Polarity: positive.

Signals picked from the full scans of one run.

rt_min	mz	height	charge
10.38	715.327	3.2e1	-
10.38	368.637	2.8e1	-
10.38	728.281	2.2e1	-
10.38	309.205	1.7e1	-
10.39	169.980	1.6e1	-
10.39	425.281	1.2e1	-
10.40	158.002	2.5e1	-
10.41	135.117	1.7e1	-
10.41	241.884	1.6e1	-
10.42	140.998	1.9e1	-
10.42	130.007	1.6e1	-
10.44	110.019	2.6e1	-
10.44	474.247	1.4e1	-
10.44	141.959	4.1e1	-
10.44	139.987	3.5e1	-
10.45	540.300	2.0e1	-
10.46	154.988	1.6e1	-
10.47	141.992	1.7e1	-
10.47	181.121	1.3e1	-
10.49	128.955	4.9e1	-
10.49	158.006	2.4e1	-
10.49	112.517	1.5e1	-
10.49	154.998	1.9e1	-
10.50	141.963	4.4e1	-
10.52	111.982	2.0e1	-
10.53	480.310	1.5e1	-
10.53	286.621	1.2e1	-
10.54	521.284	6.0e1	-
10.54	677.360	2.7e1	1
10.56	515.317	6.6e1	-
10.56	701.338	6.3e1	-
10.56	577.276	2.9e1	-
10.56	617.251	2.1e1	-
10.56	728.286	1.9e1	-
10.56	1043.004	1.2e1	-
10.57	733.290	4.6e1	-
10.57	368.142	4.2e1	-
10.57	595.278	4.1e1	-
10.57	707.320	2.8e1	-
10.57	660.354	2.0e1	-
10.57	1377.717	1.2e1	-
10.58	366.146	4.6e1	-
10.58	568.234	1.8e1	-
10.59	355.275	3.2e1	-
10.60	702.345	2.9e1	-
10.60	154.992	1.8e1	-
10.60	426.264	1.9e1	-
10.60	1044.518	1.7e1	-
10.61	139.989	3.3e1	-
10.61	113.017	1.4e1	-
10.61	130.005	1.2e1	-
10.61	703.324	1.2e1	-
10.62	696.394	3.6e1	-
10.62	569.242	3.5e1	-
10.62	726.294	1.5e1	-
10.63	158.001	1.9e1	-
10.63	772.281	1.7e1	-
10.63	703.837	1.3e1	-
10.64	659.362	5.7e1	1
10.64	677.365	4.8e1	-
10.64	722.416	3.5e1	-
10.64	706.817	3.3e1	-
10.64	1153.640	3.1e1	-
10.64	285.119	2.2e1	-
10.64	1042.507	1.7e1	-
10.64	369.149	1.6e1	-
10.64	1406.646	1.4e1	-
10.65	704.323	6.7e1	2
10.65	708.405	5.7e1	-
10.65	706.830	4.2e1	-
10.65	243.214	3.3e1	-
10.65	366.653	1.7e1	-
10.65	593.228	1.7e1	-
10.67	130.966	3.4e1	-
10.67	287.121	1.2e1	-
10.68	186.960	4.5e1	-
10.68	478.288	3.2e1	-
10.68	112.516	1.5e1	-
10.69	171.990	1.2e1	-
10.70	1047.553	1.6e1	-
10.70	287.620	1.5e1	-
10.71	412.203	2.2e1	-
10.72	143.963	2.2e1	-
10.73	469.141	2.0e1	-
10.74	130.968	3.2e1	-
10.75	110.019	3.7e1	-
10.75	139.993	3.2e1	-
10.75	1046.546	2.4e1	-
10.76	158.004	2.1e1	-
10.76	492.273	5.4e1	-
10.78	492.266	6.1e1	-
10.78	141.962	4.6e1	-
10.78	286.624	2.4e1	-
10.79	1046.540	2.7e1	-
10.79	159.962	1.4e1	-
10.81	494.313	1.9e1	-
10.82	184.984	2.7e1	-
10.83	139.987	3.5e1	-
10.83	100.507	3.0e1	-
10.83	111.983	2.0e1	-
